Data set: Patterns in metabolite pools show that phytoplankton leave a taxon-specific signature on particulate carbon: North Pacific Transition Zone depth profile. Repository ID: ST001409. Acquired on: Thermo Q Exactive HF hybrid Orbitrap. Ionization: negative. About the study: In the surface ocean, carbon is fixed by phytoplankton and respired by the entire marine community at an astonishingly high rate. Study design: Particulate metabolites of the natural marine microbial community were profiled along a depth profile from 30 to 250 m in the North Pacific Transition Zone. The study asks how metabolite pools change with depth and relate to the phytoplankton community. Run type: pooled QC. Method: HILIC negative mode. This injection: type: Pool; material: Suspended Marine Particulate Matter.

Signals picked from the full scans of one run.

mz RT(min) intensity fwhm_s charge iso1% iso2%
61.027 7.04 3.3e5 10 - - -
120.056 7.05 1.2e5 12 - - -
80.916 7.05 1.2e5 5 - - -
117.018 7.07 1.1e5 15 - - -
100.039 7.13 1.8e5 25 - - -
336.080 7.18 3.4e5 12 - - -
79.956 7.18 2.9e5 56 - - -
131.084 7.18 2.6e5 20 - - -
148.043 7.19 1.5e5 30 - - -
167.053 7.19 1.3e5 17 - - -
206.047 7.19 9.6e4 5 - - -
106.980 7.21 2.1e5 11 - - -
60.974 7.21 1.9e5 16 - - -
125.994 7.22 3.7e5 14 - - -
61.010 7.22 1.8e5 20 - - -
120.056 7.22 1.6e5 11 - - -
126.995 7.22 1.5e5 15 - - -
112.998 7.22 1.1e5 13 - - -
145.051 7.22 8.6e4 5 - - -
61.004 7.24 1.7e5 12 - - -
72.008 7.24 1.4e5 6 - - -
213.073 7.25 1.5e5 12 - - -
199.170 7.27 1.1e5 5 - - -
93.034 7.28 3.3e5 51 - - -
151.062 7.28 2.0e5 30 - - -
168.058 7.28 1.3e5 10 - - -
338.911 7.28 1.1e5 8 - - -
227.202 7.30 1.3e5 27 - - -
111.055 7.30 1.2e5 8 - - -
216.831 7.30 1.1e5 5 - - -
115.003 7.30 8.2e4 4 - - -
107.933 7.33 1.2e5 16 - - -
173.045 7.33 1.1e5 13 - - -
72.992 7.34 1.8e5 37 - - -
127.897 7.34 1.5e5 11 - - -
206.047 7.34 1.2e5 20 - - -
61.036 7.37 3.5e5 52 - - -
135.944 7.37 3.4e5 79 - - -
227.519 7.37 2.4e5 32 - - -
91.029 7.38 4.1e5 21 - - -
123.055 7.38 2.0e5 9 - - -
179.075 7.38 1.4e5 12 - - -
115.076 7.41 4.4e5 95 - - -
81.045 7.41 2.3e5 44 - - -
110.035 7.41 1.6e5 19 - - -
111.019 7.41 1.3e5 7 - - -
121.051 7.41 1.1e5 7 - - -
428.838 7.43 2.8e5 5 - - -
562.875 7.43 2.3e5 13 - - -
226.054 7.43 1.5e5 65 - - -
82.029 7.44 2.4e5 37 - - -
158.008 7.44 1.3e5 50 - - -
109.005 7.46 2.0e5 9 - - -
99.019 7.46 1.7e5 12 - - -
96.008 7.46 1.2e5 9 - - -
139.051 7.47 1.3e5 6 - - -
227.522 7.50 2.1e5 26 - - -
61.998 7.50 1.8e5 10 - - -
199.170 7.50 1.1e5 4 - - -
102.055 7.52 1.8e5 33 - - -
60.974 7.52 1.5e5 15 - - -
173.045 7.52 9.4e4 13 - - -
61.027 7.55 3.6e5 11 - - -
125.899 7.55 3.1e5 35 - - -
214.833 7.55 2.9e5 20 - - -
167.053 7.55 1.3e5 11 - - -
126.997 7.56 4.7e5 18 - - -
138.019 7.56 8.6e4 7 - - -
213.073 7.58 1.5e5 20 - - -
562.875 7.58 1.2e5 5 - - -
154.087 7.58 1.1e5 27 - - -
140.071 7.58 9.3e4 24 - - -
157.015 7.59 2.1e5 54 - - -
127.896 7.61 1.2e5 18 - - -
100.039 7.61 1.2e5 47 - - -
346.873 7.64 2.6e5 34 - - -
560.877 7.65 4.2e5 26 - - -
61.011 7.65 1.8e5 12 - - -
129.055 7.67 1.4e5 52 - - -
105.935 7.70 2.4e5 14 - - -
266.090 7.70 1.6e5 12 - - -
158.008 7.70 1.3e5 17 - - -
126.997 7.72 4.4e5 13 - - -
268.072 7.72 2.7e5 32 - - -
60.980 7.72 2.1e5 6 - - -
76.990 7.72 1.5e5 17 - - -
61.002 7.73 4.1e5 9 - - -
96.976 7.73 1.8e5 32 - - -
227.202 7.73 1.4e5 5 - - -
267.074 7.75 2.5e5 14 - - -
203.082 7.76 3.1e5 18 - - -
336.080 7.76 2.1e5 22 - - -
227.521 7.76 2.0e5 6 - - -
61.010 7.78 1.7e5 6 - - -
206.047 7.79 1.2e5 6 - - -
125.990 7.79 9.8e4 5 - - -
216.830 7.81 1.3e5 6 - - -
95.979 7.82 2.6e5 233 - - -
212.835 7.82 2.4e5 28 - - -
338.910 7.82 1.1e5 11 - - -
152.038 7.85 1.4e5 11 - - -
145.051 7.87 4.4e5 4 - - -
86.024 7.87 3.5e5 8 - - -
82.029 7.87 3.4e5 7 - - -
92.024 7.87 3.4e5 8 - - -
82.040 7.87 2.8e5 8 - - -
148.051 7.87 2.4e5 9 - - -
121.051 7.87 2.1e5 11 - - -
68.013 7.87 2.0e5 8 - - -
107.024 7.87 1.5e5 10 - - -
114.019 7.87 1.5e5 7 - - -
99.019 7.87 1.5e5 8 - - -
187.061 7.87 1.4e5 13 - - -
120.056 7.90 3.0e5 5 - - -
123.055 7.90 2.5e5 16 - - -
159.067 7.90 2.2e5 5 - - -
60.977 7.90 1.9e5 9 - - -
138.022 7.91 1.8e5 11 - - -
98.024 7.93 1.4e5 24 - - -
72.992 7.95 1.7e5 20 - - -
562.875 7.95 1.7e5 12 - - -
143.034 7.95 1.7e5 11 - - -
88.003 7.95 1.5e5 69 - - -
61.010 7.96 1.5e5 10 - - -
61.009 7.99 2.4e5 11 - - -
260.781 8.01 2.4e5 23 - - -
60.974 8.01 2.0e5 28 - - -
154.050 8.01 1.8e5 15 - - -
112.998 8.01 1.1e5 13 - - -
227.202 8.01 9.8e4 15 - - -
256.785 8.02 2.0e5 14 - - -
61.005 8.02 1.9e5 23 - - -
221.896 8.05 2.3e5 38 - - -
138.022 8.05 1.7e5 23 - - -
76.990 8.08 2.0e5 86 - - -
258.783 8.10 4.1e5 17 - - -
61.036 8.13 2.9e5 18 - - -
313.696 8.13 1.7e5 11 - - -
311.698 8.13 1.3e5 9 - - -
298.687 8.13 1.1e5 9 - - -
394.818 8.14 4.2e5 14 - - -
94.913 8.14 1.5e5 11 - - -
157.050 8.19 1.4e5 15 - - -
219.898 8.19 9.7e4 6 - - -
102.988 8.20 1.3e5 7 - - -
256.086 8.22 3.5e5 24 - - -
242.079 8.22 1.7e5 11 - - -
88.003 8.22 1.3e5 14 - - -
61.006 8.25 1.6e5 6 - - -
60.979 8.25 1.5e5 15 - - -
149.045 8.25 1.1e5 5 - - -
196.065 8.26 1.4e5 24 - - -
252.885 8.26 1.2e5 22 - - -
167.053 8.28 1.3e5 6 - - -
123.056 8.29 1.8e5 12 - - -
60.957 8.31 3.0e5 13 - - -
102.055 8.32 1.3e5 18 - - -
124.051 8.32 1.2e5 7 - - -
227.520 8.34 2.9e5 24 - - -
100.985 8.34 1.9e5 31 - - -
115.076 8.35 4.5e5 80 - - -
129.055 8.37 1.7e5 15 - - -
91.039 8.37 1.5e5 10 - - -
116.071 8.38 3.7e5 11 - - -
60.957 8.38 3.3e5 30 - - -
158.008 8.38 1.1e5 9 - - -
249.971 8.40 1.6e5 134 - - -
133.015 8.40 1.1e5 6 - - -
101.035 8.41 1.6e5 9 - - -
175.871 8.41 1.5e5 24 - - -
102.988 8.41 9.0e4 6 - - -
61.027 8.44 3.6e5 13 - - -
143.034 8.44 1.4e5 6 - - -
101.023 8.44 1.3e5 32 - - -
61.009 8.46 2.3e5 6 - - -
91.029 8.46 2.1e5 14 - - -
92.024 8.46 1.9e5 12 - - -
60.978 8.46 1.8e5 15 - - -
160.842 8.47 4.5e5 50 - - -
303.887 8.47 1.9e5 16 - - -
256.237 8.47 1.9e5 27 - - -
339.905 8.47 1.1e5 6 - - -
226.054 8.49 1.1e5 15 - - -
78.931 8.52 2.0e5 30 - - -
158.844 8.53 2.5e5 42 - - -
60.974 8.53 1.6e5 25 - - -
238.754 8.53 1.5e5 11 - - -
152.995 8.55 3.4e5 11 - - -
301.889 8.55 2.0e5 32 - - -
177.869 8.56 2.7e5 30 - - -
80.929 8.58 2.3e5 37 - - -
60.948 8.61 4.5e5 72 - - -
162.840 8.61 2.3e5 43 - - -
143.920 8.61 2.1e5 28 - - -
179.867 8.61 1.3e5 14 - - -
61.027 8.63 3.4e5 16 - - -
227.516 8.63 2.6e5 39 - - -
78.881 8.63 2.4e5 8 - - -
80.954 8.63 1.8e5 10 - - -
88.003 8.63 1.7e5 16 - - -
61.037 8.63 1.6e5 12 - - -
96.976 8.63 1.3e5 20 - - -
80.729 8.64 1.4e5 12 - - -
144.921 8.64 1.1e5 11 - - -
98.024 8.67 1.7e5 10 - - -
158.008 8.67 1.2e5 10 - - -
307.678 8.69 4.3e5 29 - - -
124.121 8.69 1.5e5 15 - - -
263.740 8.70 2.2e5 19 - - -
138.022 8.70 7.9e4 8 - - -
61.036 8.72 2.9e5 23 - - -
102.988 8.72 2.1e5 13 - - -
129.091 8.72 1.7e5 20 - - -
90.970 8.73 3.4e5 52 - - -
65.013 8.73 3.2e5 7 - - -
94.913 8.73 3.2e5 20 - - -
60.957 8.73 3.1e5 43 - - -
96.911 8.73 2.5e5 19 - - -
76.987 8.73 2.4e5 9 - - -
107.024 8.73 1.8e5 12 - - -
110.035 8.73 1.7e5 12 - - -
252.885 8.73 1.6e5 23 - - -
105.045 8.73 1.5e5 14 - - -
114.019 8.73 1.4e5 8 - - -
171.139 8.73 1.3e5 41 - - -
304.681 8.75 1.1e5 8 - - -
91.029 8.76 4.0e5 12 - - -
145.051 8.76 4.0e5 9 - - -
82.029 8.76 3.3e5 10 - - -
92.024 8.76 2.7e5 13 - - -
82.040 8.76 2.0e5 34 - - -
157.051 8.76 2.0e5 11 - - -
265.738 8.76 2.0e5 44 - - -
124.051 8.76 1.9e5 37 - - -
131.036 8.76 1.7e5 7 - - -
112.998 8.76 1.4e5 125 - - -
163.062 8.76 1.3e5 10 - - -
254.882 8.76 1.3e5 8 - - -
313.696 8.76 1.1e5 8 - - -
72.992 8.76 1.1e5 21 - - -
138.019 8.76 8.7e4 8 - - -
171.847 8.78 4.5e5 58 - - -
68.013 8.78 2.5e5 15 - - -
120.056 8.78 2.2e5 12 - - -
260.781 8.78 2.1e5 12 - - -
61.009 8.78 1.9e5 16 - - -
130.040 8.78 1.8e5 12 - - -
256.785 8.78 1.7e5 15 - - -
118.040 8.78 1.7e5 12 - - -
61.011 8.78 1.6e5 13 - - -
122.035 8.78 1.3e5 9 - - -
147.067 8.78 1.2e5 9 - - -
213.074 8.79 9.8e4 10 - - -
132.056 8.81 4.6e5 9 - - -
75.994 8.81 2.3e5 88 - - -
221.896 8.81 2.2e5 12 - - -
159.067 8.81 2.1e5 5 - - -
133.051 8.81 1.2e5 10 - - -
134.035 8.82 2.1e5 15 - - -
136.051 8.82 2.1e5 9 - - -
150.067 8.82 1.7e5 15 - - -
148.051 8.82 1.5e5 9 - - -
93.008 8.82 7.7e4 5 - - -
339.905 8.84 4.1e5 11 - - -
258.783 8.84 3.2e5 12 - - -
123.056 8.84 2.4e5 15 - - -
125.035 8.84 1.1e5 10 - - -
223.894 8.84 9.1e4 6 - - -
129.055 8.85 1.4e5 24 - - -
61.005 8.85 1.3e5 8 - - -
100.985 8.85 1.2e5 28 - - -
158.008 8.85 1.1e5 15 - - -
117.018 8.85 1.0e5 41 - - -
60.974 8.87 1.6e5 24 - - -
93.045 8.87 1.3e5 10 - - -
61.027 8.88 2.5e5 8 - - -
140.071 8.88 6.9e4 12 - - -
184.823 8.90 3.2e5 22 - - -
91.039 8.90 1.1e5 11 - - -
137.940 8.90 8.7e4 7 - - -
180.827 8.91 3.5e5 23 - - -
301.889 8.91 2.5e5 6 - - -
101.035 8.91 1.4e5 33 - - -
212.835 8.91 1.2e5 12 - - -
153.066 8.93 2.2e5 15 - - -
214.833 8.93 2.1e5 7 - - -
102.055 8.93 9.2e4 28 - - -
266.742 8.93 8.5e4 8 - - -
89.023 8.94 1.6e5 36 - - -
60.977 8.94 1.3e5 8 - - -
116.928 8.94 1.0e5 14 - - -
61.009 8.96 1.6e5 14 - - -
226.054 8.96 9.5e4 10 - - -
255.736 8.97 3.1e5 10 2 45 -
61.027 8.97 2.6e5 12 - - -
268.072 8.97 1.8e5 38 - - -
132.984 8.97 1.6e5 24 - - -
98.024 8.97 1.1e5 35 - - -
129.055 8.97 1.1e5 22 - - -
223.798 8.97 1.0e5 9 - - -
261.730 9.00 3.6e5 8 - - -
88.003 9.00 1.8e5 22 - - -
96.976 9.00 1.2e5 12 - - -
350.868 9.00 1.1e5 10 - - -
211.786 9.02 4.2e5 10 - - -
145.051 9.02 3.5e5 7 - - -
61.036 9.02 3.1e5 11 - - -
123.055 9.02 1.5e5 7 - - -
110.035 9.02 1.0e5 8 - - -
127.896 9.03 2.1e5 14 - - -
217.779 9.03 2.1e5 7 - - -
61.005 9.03 1.4e5 28 - - -
182.810 9.03 1.0e5 14 - - -
125.899 9.05 4.6e5 18 - - -
160.842 9.05 4.1e5 6 - - -
165.019 9.06 1.2e5 38 - - -
114.055 9.08 2.9e5 14 - - -
180.066 9.08 1.1e5 27 - - -
284.268 9.08 8.8e4 39 - - -
254.882 9.08 6.9e4 7 - - -
100.960 9.09 1.0e5 5 - - -
227.514 9.11 1.2e5 7 - - -
136.877 9.11 9.0e4 18 - - -
61.027 9.15 2.1e5 26 - - -
107.044 9.15 1.2e5 5 - - -
81.045 9.15 1.0e5 8 - - -
170.833 9.15 7.6e4 12 - - -
61.002 9.17 4.9e5 9 - - -
173.828 9.17 2.2e5 22 - - -
121.099 9.17 7.8e4 12 - - -
257.939 9.18 1.2e5 23 - - -
143.034 9.18 9.9e4 20 - - -
128.035 9.18 6.2e4 13 - - -
138.875 9.20 9.4e4 15 - - -
151.025 9.21 1.9e5 8 - - -
226.054 9.21 6.5e4 9 - - -
239.140 9.21 5.2e4 6 - - -
61.028 9.23 1.4e5 5 - - -
227.514 9.23 1.2e5 18 - - -
60.980 9.23 1.2e5 8 - - -
173.045 9.23 6.2e4 10 - - -
61.001 9.24 3.7e5 9 - - -
157.908 9.28 3.2e5 38 - - -
171.067 9.28 2.5e5 4 - - -
118.040 9.28 1.4e5 19 - - -
121.051 9.28 1.4e5 12 - - -
133.051 9.28 1.2e5 27 - - -
135.894 9.28 1.2e5 29 - - -
147.067 9.28 1.1e5 13 - - -
163.062 9.28 5.8e4 4 - - -
60.870 9.29 4.0e5 8 - - -
155.911 9.29 3.7e5 39 - - -
227.517 9.29 1.4e5 58 - - -
150.950 9.29 5.9e4 8 - - -
159.905 9.31 1.1e5 22 - - -
197.068 9.31 6.1e4 13 - - -
172.841 9.32 2.6e5 15 - - -
74.961 9.32 1.0e5 13 - - -
119.034 9.32 5.9e4 7 - - -
176.836 9.34 2.2e5 19 - - -
137.940 9.34 9.3e4 37 - - -
174.839 9.35 3.3e5 21 - - -
60.948 9.35 1.9e5 8 - - -
61.036 9.35 1.5e5 14 - - -
108.937 9.38 7.3e4 40 - - -
122.035 9.38 7.2e4 23 - - -
244.083 9.40 2.8e5 19 - - -
136.891 9.40 2.4e5 57 - - -
138.019 9.40 7.6e4 14 - - -
208.935 9.41 2.3e5 45 - - -
96.921 9.41 8.4e4 17 - - -
65.013 9.43 9.9e4 5 - - -
173.045 9.43 5.6e4 16 - - -
93.960 9.44 1.0e5 17 - - -
114.055 9.44 5.4e4 8 - - -
116.928 9.44 5.4e4 47 - - -
65.997 9.46 1.2e5 5 - - -
95.024 9.46 8.9e4 17 - - -
163.062 9.46 7.9e4 23 - - -
143.071 9.46 5.3e4 8 - - -
198.799 9.47 1.0e5 24 - - -
206.846 9.47 7.9e4 24 - - -
167.013 9.47 7.7e4 25 - - -
457.146 9.47 5.9e4 8 - - -
60.974 9.49 8.2e4 21 - - -
170.913 9.49 6.4e4 20 - - -
198.060 9.49 5.6e4 25 - - -
215.033 9.50 3.0e5 14 - - -
120.954 9.50 1.1e5 43 - - -
339.981 9.50 8.7e4 27 - - -
94.956 9.52 2.4e5 58 - - -
130.040 9.52 1.9e5 10 - - -
131.035 9.52 1.4e5 25 - - -
118.040 9.52 1.3e5 15 - - -
105.045 9.52 1.1e5 7 - - -
286.913 9.52 9.9e4 29 - - -
93.008 9.52 9.7e4 17 - - -
147.067 9.52 8.6e4 10 - - -
226.054 9.52 7.2e4 16 - - -
114.019 9.52 6.5e4 12 - - -
